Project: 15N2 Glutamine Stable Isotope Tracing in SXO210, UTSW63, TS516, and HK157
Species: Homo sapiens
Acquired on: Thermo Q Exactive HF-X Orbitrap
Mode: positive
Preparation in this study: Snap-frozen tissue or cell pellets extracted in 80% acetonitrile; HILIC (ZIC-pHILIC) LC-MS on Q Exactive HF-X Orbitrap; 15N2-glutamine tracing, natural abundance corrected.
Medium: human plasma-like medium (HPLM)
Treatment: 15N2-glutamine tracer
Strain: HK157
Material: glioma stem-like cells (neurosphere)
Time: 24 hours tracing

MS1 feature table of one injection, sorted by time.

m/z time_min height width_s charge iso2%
415.252 1.31 9.5e4 12 - -
584.855 1.31 9.3e4 8 - -
97.039 1.31 7.4e4 28 - -
259.245 1.31 7.4e4 14 - -
525.373 1.31 5.9e4 17 - -
135.101 1.33 2.4e5 7 - -
482.235 1.33 1.7e5 14 - -
257.222 1.33 8.9e4 13 - -
459.278 1.33 5.2e4 14 - -
268.299 1.35 8.3e4 23 - -
158.117 1.35 7.5e4 28 - -
572.019 1.35 6.8e4 8 - -
147.117 1.35 4.2e4 8 - -
332.317 1.37 1.8e5 18 - -
227.211 1.37 8.2e4 14 - -
90.091 1.38 1.2e5 6 - -
433.282 1.38 1.1e5 17 - -
243.206 1.38 9.9e4 8 - -
430.087 1.38 7.6e4 21 - -
124.087 1.40 2.4e5 8 - -
445.238 1.40 8.2e4 22 - -
586.361 1.40 4.4e4 13 - -
101.059 1.40 4.1e4 10 - -
371.226 1.42 2.0e5 18 - -
741.528 1.42 1.2e5 33 - -
254.222 1.42 4.6e4 7 - -
340.393 1.44 9.4e4 12 - -
523.244 1.44 6.6e4 17 - -
331.339 1.44 6.5e4 12 - -
797.525 1.44 6.5e4 14 - -
771.511 1.44 5.0e4 8 - -
522.354 1.46 1.8e5 40 - -
156.138 1.46 1.4e5 18 - -
497.341 1.46 7.4e4 35 - -
167.106 1.46 7.3e4 23 - -
365.156 1.46 7.1e4 7 - -
172.152 1.46 6.7e4 26 - -
201.109 1.46 6.5e4 7 - -
96.044 1.46 5.3e4 9 - -
288.252 1.48 2.3e5 37 - -
524.369 1.48 1.9e5 31 - -
345.230 1.48 1.4e5 14 - -
318.299 1.48 1.1e5 38 - -
292.274 1.48 8.0e4 5 - -
305.156 1.48 7.6e4 8 - -
76.058 1.48 6.5e4 12 - -
790.535 1.48 4.8e4 6 - -
466.328 1.50 1.3e5 14 - -
301.204 1.50 9.5e4 12 - -
78.955 1.50 8.5e4 15 - -
321.130 1.50 7.8e4 7 - -
179.127 1.50 6.3e4 9 - -
83.082 1.50 6.2e4 43 - -
332.373 1.50 4.4e4 12 - -
332.445 1.52 1.9e5 21 - -
312.361 1.52 1.3e5 24 - -
83.081 1.52 1.2e5 37 - -
268.263 1.52 1.1e5 25 - -
330.315 1.52 8.9e4 22 - -
159.112 1.52 7.1e4 15 - -
92.057 1.52 5.4e4 20 - -
496.338 1.54 2.5e5 45 - -
261.130 1.54 2.4e5 8 - -
87.055 1.54 7.8e4 12 - -
90.055 1.54 7.4e4 28 - -
289.256 1.54 7.3e4 24 - -
332.340 1.56 2.2e5 22 - -
224.851 1.56 1.9e5 14 - -
157.083 1.56 1.5e5 8 - -
277.104 1.56 1.1e5 12 - -
133.085 1.56 9.9e4 13 - -
340.393 1.56 8.9e4 9 - -
125.107 1.56 7.8e4 31 - -
140.107 1.56 5.2e4 33 - -
117.102 1.58 1.4e5 16 - -
371.326 1.58 1.4e5 30 - -
304.247 1.58 9.7e4 16 - -
295.102 1.58 7.8e4 21 - -
94.929 1.58 7.6e4 16 - -
130.086 1.58 6.7e4 36 - -
333.447 1.58 4.6e4 20 - -
177.112 1.58 3.9e4 9 - -
272.221 1.60 2.6e5 15 - -
99.055 1.60 2.4e5 201 - -
150.112 1.60 1.7e5 12 - -
138.066 1.60 7.7e4 15 - -
172.115 1.60 4.1e4 12 - -
822.538 1.60 3.5e4 8 - -
166.086 1.60 3.4e4 14 - -
113.107 1.62 1.9e5 16 - -
294.203 1.62 6.5e4 10 - -
113.115 1.62 6.4e4 35 - -
73.039 1.62 5.7e4 36 - -
127.061 1.62 5.5e4 13 - -
106.065 1.62 5.0e4 17 - -
300.289 1.63 1.3e5 50 - -
332.298 1.63 1.0e5 30 - -
304.397 1.63 7.1e4 44 - -
200.164 1.63 3.9e4 13 - -
771.511 1.63 3.3e4 5 - -
233.078 1.65 1.6e5 8 - -
370.294 1.65 1.4e5 41 - -
89.059 1.65 9.9e4 9 - -
139.914 1.65 9.2e4 8 - -
126.091 1.65 6.9e4 35 - -
347.253 1.65 4.6e4 8 - -
232.059 1.65 4.4e4 39 - -
112.075 1.65 4.1e4 13 - -
321.314 1.65 3.5e4 10 - -
72.081 1.67 5.0e4 38 - -
415.210 1.67 5.0e4 32 - -
240.206 1.67 4.8e4 38 - -
246.242 1.67 4.3e4 33 - -
72.044 1.67 3.8e4 28 - -
90.091 1.69 1.4e5 39 - -
187.126 1.69 6.9e4 13 - -
76.039 1.69 4.3e4 38 - -
385.089 1.69 3.6e4 15 - -
209.012 1.71 1.1e5 163 - -
210.185 1.71 8.2e4 24 - -
208.117 1.71 7.7e4 31 - -
146.081 1.71 5.7e4 10 - -
204.105 1.71 4.3e4 7 - -
165.990 1.71 3.4e4 14 - -
332.441 1.73 1.9e5 30 - -
332.321 1.73 1.8e5 21 - -
144.927 1.73 9.3e4 15 - -
304.399 1.73 8.7e4 28 - -
332.311 1.73 8.1e4 29 - -
240.195 1.73 8.0e4 13 - -
142.122 1.73 6.4e4 21 - -
332.364 1.73 6.1e4 27 - -
332.354 1.73 6.0e4 10 - -
129.102 1.73 5.9e4 13 - -
402.178 1.73 5.4e4 40 - -
304.313 1.73 5.4e4 8 - -
355.069 1.73 4.0e4 11 - -
304.283 1.73 3.5e4 10 - -
523.357 1.73 3.5e4 14 - -
421.258 1.73 3.2e4 10 - -
118.061 1.75 1.9e5 36 - -
373.313 1.75 7.4e4 18 - -
464.312 1.75 7.1e4 29 - -
132.065 1.75 6.1e4 38 - -
270.102 1.75 4.6e4 26 - -
155.946 1.75 4.3e4 6 - -
74.060 1.75 4.1e4 11 - -
119.085 1.75 3.8e4 10 - -
114.037 1.77 1.4e5 11 - -
176.875 1.77 1.2e5 10 - -
304.289 1.77 1.1e5 16 - -
653.549 1.77 5.6e4 9 - -
838.628 1.77 3.8e4 18 - -
841.576 1.77 3.5e4 13 - -
137.059 1.77 2.9e4 8 - -
101.071 1.79 1.6e5 131 - -
144.982 1.79 9.2e4 8 - -
258.206 1.79 8.2e4 14 - -
482.323 1.79 6.8e4 36 - -
346.310 1.79 5.1e4 23 - -
284.330 1.81 1.5e5 38 - -
241.235 1.81 5.1e4 15 - -
149.059 1.81 4.0e4 10 - -
480.306 1.81 3.9e4 22 - -
178.872 1.81 3.8e4 7 - -
785.487 1.81 3.7e4 9 - -
836.614 1.81 2.8e4 7 - -
332.342 1.83 2.0e5 20 - -
111.055 1.83 9.7e4 42 - -
259.153 1.83 7.5e4 5 - -
306.263 1.83 5.8e4 23 - -
75.043 1.83 4.2e4 67 - -
110.060 1.83 3.4e4 8 - -
525.373 1.83 2.9e4 7 - -
160.901 1.85 9.3e4 13 - -
193.054 1.85 9.2e4 11 - -
215.978 1.85 8.0e4 6 - -
304.201 1.85 7.8e4 39 - -
100.112 1.85 5.6e4 40 - -
143.081 1.85 5.4e4 13 - -
332.294 1.85 4.8e4 12 - -
314.341 1.85 4.6e4 28 - -
92.057 1.85 4.0e4 20 - -
274.200 1.85 3.7e4 8 - -
240.231 1.86 2.1e5 32 - -
282.278 1.86 1.8e5 39 - -
102.055 1.86 1.6e5 7 - -
89.059 1.86 1.1e5 6 - -
431.084 1.86 6.3e4 14 - -
245.174 1.86 5.6e4 8 - -
359.289 1.86 5.1e4 15 - -
270.315 1.86 3.7e4 5 - -
226.190 1.88 1.2e5 18 - -
147.055 1.88 1.2e5 10 - -
189.052 1.88 1.1e5 9 - -
108.080 1.88 9.1e4 32 - -
317.188 1.88 7.8e4 12 - -
397.305 1.88 5.5e4 13 - -
415.200 1.88 4.3e4 23 - -
76.074 1.88 3.7e4 31 - -
725.554 1.88 3.6e4 19 - -
747.570 1.88 3.4e4 6 - -
178.985 1.88 2.9e4 9 - -
763.527 1.88 2.7e4 7 - -
210.079 1.90 1.4e5 82 - -
226.186 1.90 1.3e5 6 - -
798.539 1.90 1.2e5 7 - -
227.163 1.90 1.1e5 9 - -
438.296 1.90 9.0e4 31 - -
103.086 1.90 7.8e4 16 - -
110.096 1.90 7.0e4 12 - -
131.085 1.90 5.3e4 14 - -
105.069 1.90 4.8e4 24 - -
123.117 1.90 4.4e4 7 - -
111.080 1.90 4.3e4 16 - -
824.553 1.90 3.4e4 14 - -
250.987 1.90 2.6e4 57 - -
124.112 1.92 1.8e5 10 - -
121.101 1.92 9.9e4 13 - -
107.085 1.92 9.6e4 13 - -
227.175 1.92 8.3e4 17 - -
214.035 1.92 7.7e4 12 - -
145.097 1.92 5.7e4 27 - -
741.528 1.92 5.1e4 15 - -
76.074 1.92 4.6e4 39 - -
181.158 1.94 2.3e5 9 1 -
138.127 1.94 1.4e5 7 - -
191.142 1.94 1.4e5 14 - -
224.850 1.94 1.3e5 24 - -
304.289 1.94 9.4e4 7 - -
190.158 1.94 7.8e4 6 - -
312.325 1.94 6.4e4 10 - -
288.153 1.94 5.5e4 7 - -
75.067 1.94 4.6e4 35 - -
796.522 1.94 3.7e4 7 - -
304.127 1.96 9.1e4 8 - -
97.064 1.96 5.8e4 9 - -
96.080 1.96 5.4e4 9 - -
93.021 1.96 4.3e4 38 - -
425.284 1.96 4.2e4 10 - -
347.082 1.96 4.1e4 8 - -
285.333 1.96 4.0e4 8 - -
94.065 1.96 3.9e4 14 - -
302.243 1.96 3.9e4 7 - -
132.076 1.96 3.4e4 17 - -
326.231 1.96 3.3e4 8 - -
772.522 1.96 3.2e4 7 - -
304.329 1.96 3.2e4 13 - -
167.079 1.98 2.8e4 22 - -
77.583 1.98 2.6e4 9 - -
202.107 2.00 2.2e5 15 - -
306.305 2.00 2.1e5 44 - -
79.989 2.00 2.0e5 9 - -
232.065 2.00 2.0e5 204 - -
187.143 2.00 5.7e4 6 - -
799.543 2.00 5.0e4 16 - -
318.278 2.00 3.5e4 14 - -
153.063 2.02 2.5e5 24 - -
332.347 2.02 8.3e4 21 - -
128.107 2.02 6.5e4 33 - -
146.980 2.02 4.4e4 17 - -
169.133 2.02 3.3e4 6 - -
214.090 2.04 1.2e5 41 - -
160.042 2.04 6.1e4 6 - -
194.153 2.04 4.0e4 9 - -
575.501 2.04 3.7e4 13 - -
365.206 2.04 3.5e4 9 - -
604.537 2.04 2.3e4 16 - -
332.342 2.06 1.6e5 17 - -
268.130 2.06 1.4e5 7 - -
184.169 2.06 1.1e5 6 - -
304.307 2.06 1.1e5 13 - -
304.310 2.06 1.1e5 15 - -
166.158 2.06 7.6e4 6 - -
188.127 2.06 6.7e4 8 - -
526.311 2.06 6.0e4 10 - -
149.132 2.06 5.0e4 7 - -
663.451 2.06 4.2e4 18 - -
198.148 2.06 2.4e4 7 - -
124.087 2.08 1.7e5 8 - -
212.236 2.08 1.5e5 33 - -
127.061 2.08 8.8e4 5 - -
424.280 2.08 8.8e4 25 - -
194.997 2.08 8.6e4 50 - -
244.093 2.08 5.5e4 7 - -
76.075 2.08 5.2e4 10 - -
190.107 2.08 4.4e4 19 - -
169.037 2.08 4.4e4 17 - -
262.110 2.08 4.2e4 12 - -
136.112 2.08 4.0e4 13 - -
159.112 2.08 3.2e4 22 - -
346.309 2.08 3.1e4 21 - -
129.065 2.08 2.6e4 13 - -
239.138 2.08 2.6e4 7 - -
190.125 2.08 2.5e4 6 - -
116.107 2.08 2.2e4 7 - -
213.098 2.10 2.1e5 170 - -
332.318 2.10 9.7e4 6 - -
348.325 2.10 9.5e4 26 - -
113.070 2.10 7.3e4 15 - -
287.122 2.10 7.3e4 7 - -
170.096 2.10 6.1e4 16 - -
194.117 2.10 4.3e4 41 - -
110.060 2.10 3.4e4 23 - -
113.059 2.10 3.4e4 42 - -
141.983 2.10 3.3e4 71 - -
237.115 2.10 2.9e4 20 - -
279.090 2.10 2.8e4 21 - -
836.540 2.10 2.4e4 9 - -
224.852 2.11 9.4e4 20 - -
125.071 2.11 8.9e4 12 - -
222.083 2.11 3.1e4 45 - -
144.065 2.11 2.2e4 9 - -
97.039 2.13 1.6e5 9 - -
124.052 2.13 1.0e5 8 - -
841.574 2.13 3.5e4 19 - -
88.021 2.13 2.9e4 27 - -
387.135 2.13 2.5e4 10 - -
158.081 2.15 9.8e4 8 - -
119.060 2.15 3.9e4 10 - -
425.284 2.15 2.6e4 13 - -
300.090 2.17 8.3e4 26 - -
138.055 2.17 3.2e4 16 - -
130.050 2.17 3.0e4 49 - -
419.314 2.19 2.6e4 9 - -
299.093 2.21 1.1e5 29 - -
224.907 2.21 4.5e4 12 - -
157.169 2.23 1.8e5 135 - -
385.152 2.23 3.3e4 14 - -
137.065 2.23 2.4e4 13 - -
333.345 2.23 2.2e4 10 - -
332.319 2.25 6.5e4 23 - -
193.001 2.27 2.0e5 84 - -
178.986 2.27 4.5e4 8 - -
115.050 2.27 4.2e4 15 - -
332.220 2.27 3.9e4 33 - -
766.534 2.27 3.0e4 35 - -
304.286 2.27 3.0e4 10 - -
365.206 2.27 2.6e4 11 - -
114.055 2.27 2.3e4 18 - -
104.992 2.29 5.1e4 29 - -
301.087 2.29 4.3e4 29 - -
135.116 2.29 2.4e4 33 - -
98.071 2.29 2.4e4 11 - -
76.039 2.31 3.9e4 68 - -
93.070 2.31 2.5e4 9 - -
247.946 2.31 2.2e4 14 - -
718.572 2.31 2.1e4 20 - -
393.317 2.31 2.1e4 54 - -
139.987 2.33 5.8e4 38 - -
224.852 2.33 4.2e4 7 - -
782.602 2.33 2.4e4 16 - -
189.073 2.35 6.2e4 22 - -
96.044 2.35 5.2e4 21 - -
304.289 2.35 4.5e4 14 - -
304.202 2.35 3.6e4 26 - -
85.039 2.35 2.8e4 30 - -
92.057 2.35 2.7e4 20 - -
209.988 2.35 2.6e4 41 - -
299.099 2.35 2.2e4 16 - -
139.122 2.35 2.1e4 13 - -
214.983 2.37 8.7e4 92 - -
270.102 2.37 4.8e4 14 - -
98.060 2.37 3.9e4 52 - -
355.069 2.37 3.8e4 19 - -
230.988 2.37 3.0e4 50 - -
193.158 2.37 2.3e4 27 - -
137.058 2.39 4.8e4 37 - -
246.242 2.39 3.6e4 20 - -
349.182 2.39 3.6e4 50 - -
165.990 2.39 3.3e4 37 - -
250.093 2.39 3.2e4 14 - -
207.158 2.39 3.0e4 7 - -
212.088 2.39 2.7e4 11 - -
213.094 2.39 2.1e4 19 - -
747.606 2.39 2.0e4 13 - -
214.035 2.41 5.1e4 19 - -
257.999 2.41 4.5e4 119 - -
628.536 2.41 3.4e4 19 - -
252.048 2.41 3.1e4 33 - -
663.451 2.41 2.9e4 27 - -
405.198 2.41 2.0e4 13 - -
204.051 2.43 4.7e4 13 - -
137.045 2.43 3.5e4 27 - -
270.314 2.43 3.2e4 13 - -
169.001 2.43 2.9e4 91 - -
415.200 2.43 2.5e4 8 - -
230.957 2.45 6.8e4 131 - -
140.985 2.45 4.3e4 48 - -
139.111 2.45 2.7e4 53 - -
780.587 2.45 2.6e4 12 - -
383.216 2.45 2.4e4 30 - -
268.103 2.45 2.1e4 29 - -
314.145 2.45 2.1e4 25 - -
275.277 2.46 3.9e4 16 - -
254.222 2.48 3.6e4 8 - -
320.872 2.48 2.8e4 27 - -
197.873 2.48 2.0e4 9 - -
770.566 2.50 2.4e4 30 - -
129.065 2.50 2.2e4 49 - -
